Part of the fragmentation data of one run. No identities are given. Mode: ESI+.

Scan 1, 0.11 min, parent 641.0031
mz	260.9187	294.9456	372.9593	377.9981	378.4351	386.9052	418.3658	455.9783	602.0231	609.1884
rel_int	1192	1678	1399	1301	1387	1582	1362	1362	10000	1570

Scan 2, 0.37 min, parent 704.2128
mz	145.0491	163.0597	263.0614	272.0638	325.1126	353.0913	362.0963	363.0978	365.1052	366.1087
rel_int	489	1168	153	251	478	467	3123	250	10000	631

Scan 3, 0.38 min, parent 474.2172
mz	86.0975	91.0402	127.0385	132.0781	132.1018	133.0628	133.1026	134.0455	145.0507	163.0635
rel_int	3440	316	443	864	10000	262	771	480	1073	706

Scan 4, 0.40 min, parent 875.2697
mz	281.0702	353.0914	362.0965	363.0988	364.0926	533.1549	533.6556	534.1573	535.1490
rel_int	123	419	10000	897	134	1155	476	177	125

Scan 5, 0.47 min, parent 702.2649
mz	145.0496	163.0601	263.0603	272.0649	325.1133	343.1226	353.0900	362.0956	363.0978	365.1053
rel_int	1559	3838	469	946	1405	499	1667	10000	602	1094

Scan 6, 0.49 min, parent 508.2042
mz	120.0809	121.0818	127.0409	138.0527	145.0484	163.0602	166.0865	167.0900	204.0866	365.1066
rel_int	10000	504	453	657	681	823	7114	681	350	2047

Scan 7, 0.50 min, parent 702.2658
mz	145.0487	163.0599	263.0597	272.0661	281.0709	325.1119	353.0912	362.0966	363.0983	365.1055
rel_int	1135	3645	489	844	590	1414	1526	10000	616	1061

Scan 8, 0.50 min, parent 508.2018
mz	103.0510	120.0811	121.0855	149.0624	163.0575	166.0849	167.0899	200.0433	279.0366	365.1107
rel_int	573	10000	886	867	760	8804	750	492	471	1421

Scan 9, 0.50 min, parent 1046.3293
mz	163.0576	325.1139	343.1237	362.0964	363.0965	365.1077	533.1532	533.6570	534.1583	534.6562
rel_int	353	721	447	10000	459	1195	4641	2062	660	149

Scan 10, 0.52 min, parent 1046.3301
mz	163.0599	325.1131	343.1220	362.0965	363.0990	364.0903	365.1054	533.1537	533.6556	534.1572
rel_int	453	387	331	10000	572	341	1237	4595	1547	847

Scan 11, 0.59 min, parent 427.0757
mz	170.9962	189.0048	195.0208	201.0081	219.0158	237.0252	261.0287	279.0385	297.0455	321.0475
rel_int	2695	1431	1120	2401	825	1159	6357	10000	1266	1324

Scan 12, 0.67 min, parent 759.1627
mz	261.0337	279.0403	321.0466	417.0503	435.0560	437.0606	483.1049	484.1062	603.1444	604.1653
rel_int	1109	3682	5112	1616	2996	1487	10000	1105	3574	1562

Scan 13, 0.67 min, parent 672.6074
mz	182.0316	191.0405	200.0440	263.0587	272.0617	281.0650	321.0507	344.0872	353.0918	362.0983
rel_int	1290	1646	1268	1309	3291	2013	1561	1787	3442	10000

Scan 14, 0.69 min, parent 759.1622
mz	261.0305	279.0359	321.0468	417.0466	435.0642	437.0618	483.1020	484.1035	603.1438	604.1456
rel_int	2268	2646	6948	2617	3284	1689	10000	1625	4211	2032

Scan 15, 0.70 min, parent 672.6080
mz	182.0338	191.0358	200.0454	263.0592	272.0630	281.0706	332.0871	353.0893	362.0956	622.0272
rel_int	1680	3174	1932	2432	3145	2457	1835	2578	10000	1382

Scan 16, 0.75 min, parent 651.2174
mz	163.0709	289.0592	321.0404	337.1048	338.1064	357.0421	357.9911	365.1106	457.0630	622.0385
rel_int	608	659	646	10000	2795	1125	546	641	675	542

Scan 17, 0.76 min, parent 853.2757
mz	168.0654	204.0881	365.1044	366.1348	419.9987	508.1545	511.1625	512.1669	517.9874	570.6378
rel_int	652	1412	989	886	661	648	10000	2416	720	562

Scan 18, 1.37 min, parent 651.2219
mz	261.0409	269.0022	279.9924	337.1068	338.1078	384.9688	394.1156	400.4088	474.1395	485.0005
rel_int	657	1021	651	10000	2233	657	657	638	784	682

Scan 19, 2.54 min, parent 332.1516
mz	105.0348	123.9647	137.0102	149.0585	163.0003	167.0193	187.0358	198.9245	229.0713	238.9881
rel_int	3640	403	407	10000	471	384	466	512	1161	462

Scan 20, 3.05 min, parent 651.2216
mz	289.9863	337.1043	338.1082	411.9530	444.9612	495.8264	496.5454	528.8034	602.0375	622.0235
rel_int	738	10000	1469	717	704	738	799	765	874	1530

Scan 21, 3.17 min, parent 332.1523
mz	105.0334	149.0062	149.0603	150.0655	203.0621	211.2119	212.9691	247.0804	266.9487	268.0973
rel_int	3821	465	10000	1075	533	384	367	1016	371	376

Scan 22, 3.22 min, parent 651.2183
mz	126.0503	281.9677	305.9161	337.1061	338.1074	339.1069	459.3565	473.8677	570.9501	622.0257
rel_int	433	480	454	10000	2566	1405	463	424	510	561

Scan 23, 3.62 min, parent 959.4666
mz	183.1484	189.1244	211.1432	212.1485	286.1770	287.1807	288.1814	374.2555	858.3989	858.8959
rel_int	2355	415	2356	586	10000	1459	427	293	584	731

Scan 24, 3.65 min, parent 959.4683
mz	171.0731	183.1455	189.1233	211.1407	286.1754	287.1818	825.8899	858.4108	859.3975	875.1507
rel_int	815	2000	815	2131	10000	1371	815	825	908	732

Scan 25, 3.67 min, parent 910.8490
mz	120.0805	129.1013	183.1499	189.1218	211.1450	233.1635	261.1623	286.1778	287.1813	385.2422
rel_int	806	1087	2588	759	1190	2966	1036	10000	1059	867

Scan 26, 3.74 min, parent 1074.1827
mz	183.1512	189.1199	211.1431	286.1747	287.1758	775.3150	790.5648	812.3540	903.0761	940.4426
rel_int	1085	1256	1281	10000	1532	656	479	685	447	731

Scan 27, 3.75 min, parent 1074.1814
mz	183.1488	211.1436	286.1749	287.1840	288.1762	385.2442	940.0947	940.4150	978.8007	1049.1523
rel_int	2012	1008	10000	2052	852	829	776	750	1146	736

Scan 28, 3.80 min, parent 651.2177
mz	337.1058	338.1063	350.2205	423.9436	511.9965	540.9411	543.8484	549.7343	622.0365	636.2086
rel_int	10000	1659	479	397	475	567	405	405	1092	451

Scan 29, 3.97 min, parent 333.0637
mz	77.0403	105.0331	106.0381	149.0590	150.0622	203.0228	258.0398	275.1491	313.2013	331.2039
rel_int	544	2798	571	10000	1796	508	471	648	635	1020

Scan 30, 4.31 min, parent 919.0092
mz	101.0732	197.1283	282.1767	313.1837	341.2180	365.2067	426.2724	519.2683	572.8336	577.3037
rel_int	7925	7627	9111	10000	6646	6914	6973	8340	8398	6768

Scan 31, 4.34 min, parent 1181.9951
mz	169.1338	185.1278	298.2119	784.9386	785.4474	862.4774	906.5297	1143.6519	1144.6577	1181.9902
rel_int	2428	10000	8936	2917	2861	4102	2341	5200	4939	2866

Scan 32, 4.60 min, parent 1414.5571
mz	183.1481	185.1645	211.1423	213.1605	310.2120	423.2966	453.2527	552.3139	1361.2546	1414.5601
rel_int	9399	2988	2881	3943	10000	3586	2888	3723	3826	5303

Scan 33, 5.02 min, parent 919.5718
mz	129.1024	183.1470	198.1232	211.1416	226.1190	227.1113	323.1713	340.1912	436.2577	598.3110
rel_int	2083	4717	3784	4456	10000	1852	2374	1870	2074	1932

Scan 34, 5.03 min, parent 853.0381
mz	101.0734	183.1465	198.1214	211.1453	226.1191	227.0992	245.1308	318.1411	453.2388	697.3693
rel_int	1709	4607	2803	5151	10000	1722	1654	2180	1798	2242

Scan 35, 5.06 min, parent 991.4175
mz	110.0703	115.0868	169.1325	183.1487	211.1442	226.1192	323.1728	453.2465	511.2843	697.3726
rel_int	2369	2317	3503	5073	7114	10000	2522	2610	3232	3098

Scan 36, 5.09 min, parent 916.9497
mz	183.1481	198.1230	211.1441	226.1182	226.1553	323.1696	354.1755	453.2421	624.3694	640.3806
rel_int	9839	3857	6157	10000	4832	4167	4055	4868	4810	4971

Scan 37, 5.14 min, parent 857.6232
mz	183.1490	198.1231	211.1432	212.1483	226.1198	227.1206	245.1305	323.1745	604.3286	624.3738
rel_int	5889	2529	5112	2035	10000	2898	2230	2230	2000	2052

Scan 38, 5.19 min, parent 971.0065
mz	169.1324	183.1478	198.1241	203.1210	211.1450	226.1180	323.1677	327.1645	354.1779	624.3753
rel_int	3745	7681	3254	4937	5063	10000	5190	3174	3303	3684

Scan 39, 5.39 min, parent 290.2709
mz	88.0802	140.0416	172.0721	185.0290	192.8901	203.0589	228.2473	242.2479	243.2511	290.2680
rel_int	1246	814	722	757	736	892	708	10000	2406	3511

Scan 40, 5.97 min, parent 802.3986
mz	140.0704	152.0690	188.0933	220.0402	337.2725	338.2791	538.2880	556.3030	557.3030	766.3792
rel_int	1399	1697	1460	1654	10000	2942	1487	8198	2749	1118

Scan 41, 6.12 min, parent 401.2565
mz	211.1006	229.1113	230.1175	247.0803	247.1197	248.1264	249.1557	265.1321	266.1368	283.1409
rel_int	1107	1379	423	381	5615	646	887	10000	1431	1250

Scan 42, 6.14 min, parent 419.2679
mz	149.0563	211.0977	229.1103	247.1228	248.1226	265.1327	266.1359	283.1425	284.1390	419.2701
rel_int	336	1174	2295	6660	524	10000	473	889	304	746

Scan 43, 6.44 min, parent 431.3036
mz	131.0007	149.0115	167.0220	203.1105	223.0490	275.1529	293.1643	294.1941	331.1800	349.1900
rel_int	3440	3391	4956	3879	10000	7183	4119	3298	5732	7554

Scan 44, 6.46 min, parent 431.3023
mz	131.0014	149.0114	167.0230	203.1103	223.0490	275.1537	293.1617	294.1958	331.1792	349.1890
rel_int	3428	4158	5176	3149	10000	8320	3464	2737	5234	6372

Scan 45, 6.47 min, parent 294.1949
mz	112.0272	131.0024	149.0116	167.0229	223.0465	239.1327	257.1417	258.1456	275.1523	276.1549
rel_int	1135	2061	3850	5693	1960	1682	4094	825	10000	1135

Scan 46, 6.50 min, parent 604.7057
mz	239.1307	257.1418	257.2116	275.1539	276.1520	293.1631	313.1700	331.1785	337.1032	468.0918
rel_int	2360	3926	2129	10000	1780	5825	5547	3518	2019	2028

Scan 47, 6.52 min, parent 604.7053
mz	239.1309	257.1438	275.1505	276.1614	293.1606	313.1622	328.1451	331.1812	337.1031	349.1789
rel_int	4207	2920	10000	3601	5825	2330	1440	2201	1675	1359

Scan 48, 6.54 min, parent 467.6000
mz	112.9913	233.0685	239.1342	257.1479	257.2136	275.1502	293.1632	337.1098	347.9948	455.9832
rel_int	1538	1108	1245	2217	867	10000	2041	984	873	1141

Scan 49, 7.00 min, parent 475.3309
mz	239.1315	257.1416	258.1494	275.1526	276.1552	293.1631	294.1677	298.1690	311.1727	457.3242
rel_int	2035	3003	412	10000	845	4358	582	291	696	302

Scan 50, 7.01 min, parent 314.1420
mz	105.0341	149.0606	150.0692	239.1285	257.1405	275.1519	276.1575	291.1226	293.1615	309.1282
rel_int	1791	2522	802	1132	1770	10000	1244	707	4041	561

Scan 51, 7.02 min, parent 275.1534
mz	124.9955	128.9853	138.9922	215.0907	229.0718	239.1295	241.1633	257.1407	258.1466	275.1525
rel_int	187	188	168	171	184	1899	355	2600	469	10000

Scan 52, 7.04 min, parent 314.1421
mz	105.0334	149.0589	239.1306	257.1444	271.0973	275.1526	276.1576	278.1929	291.1208	293.1636
rel_int	1974	3374	1168	3840	864	10000	1523	432	484	1799

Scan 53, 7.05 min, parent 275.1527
mz	165.0080	215.1045	239.1356	240.1424	257.1418	258.1502	259.1782	264.1606	273.1613	275.1525
rel_int	220	195	1233	214	2544	474	174	156	174	10000

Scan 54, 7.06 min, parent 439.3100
mz	163.0780	165.0041	218.1273	239.1298	257.1463	275.1514	276.1532	293.1626	294.1681	311.1649
rel_int	372	533	485	1471	2246	10000	2397	5127	403	388

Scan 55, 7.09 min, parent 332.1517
mz	105.0333	149.0589	150.0645	179.0029	184.8268	191.0404	257.1404	275.1513	293.1685	313.2101
rel_int	3291	10000	1935	615	615	641	912	2122	949	767

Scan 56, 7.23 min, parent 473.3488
mz	167.0221	217.1277	223.0473	285.1715	303.1846	304.1857	321.1951	322.2242	359.2109	377.2208
rel_int	2964	3425	5615	2769	10000	1627	1874	3589	4900	4380

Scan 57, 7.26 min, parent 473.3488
mz	149.0125	217.1273	223.0482	285.1713	303.1855	321.2018	322.2264	359.2109	377.2247	473.3452
rel_int	4719	3838	7969	3162	10000	3259	3901	5137	2603	4854

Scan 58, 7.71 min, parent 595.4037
mz	301.2064	317.1786	318.1816	319.1556	319.1953	335.1894	336.1896	337.1703	337.1975	353.1993
rel_int	335	8164	1543	142	293	10000	2305	193	393	284

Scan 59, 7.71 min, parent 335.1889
mz	156.9809	165.0032	166.9964	174.9893	189.0018	203.0223	209.0077	317.1772	333.1498	335.1904
rel_int	984	1254	959	1016	1149	1198	1016	4390	988	10000

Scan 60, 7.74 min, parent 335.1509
mz	106.0373	140.9837	149.0655	161.0071	166.9987	170.9931	189.0039	209.0097	317.1813	318.1783
rel_int	1022	1500	967	1147	1799	1674	1277	1407	10000	3403

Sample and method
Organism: Homo sapiens
Instrument: maXis
This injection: clinical group: healthy; method: positive ESI, C18 RP-UPLC, maXis Impact, 5 uL injection; material: breast milk; extract: methanol-water (4:1)
MassIVE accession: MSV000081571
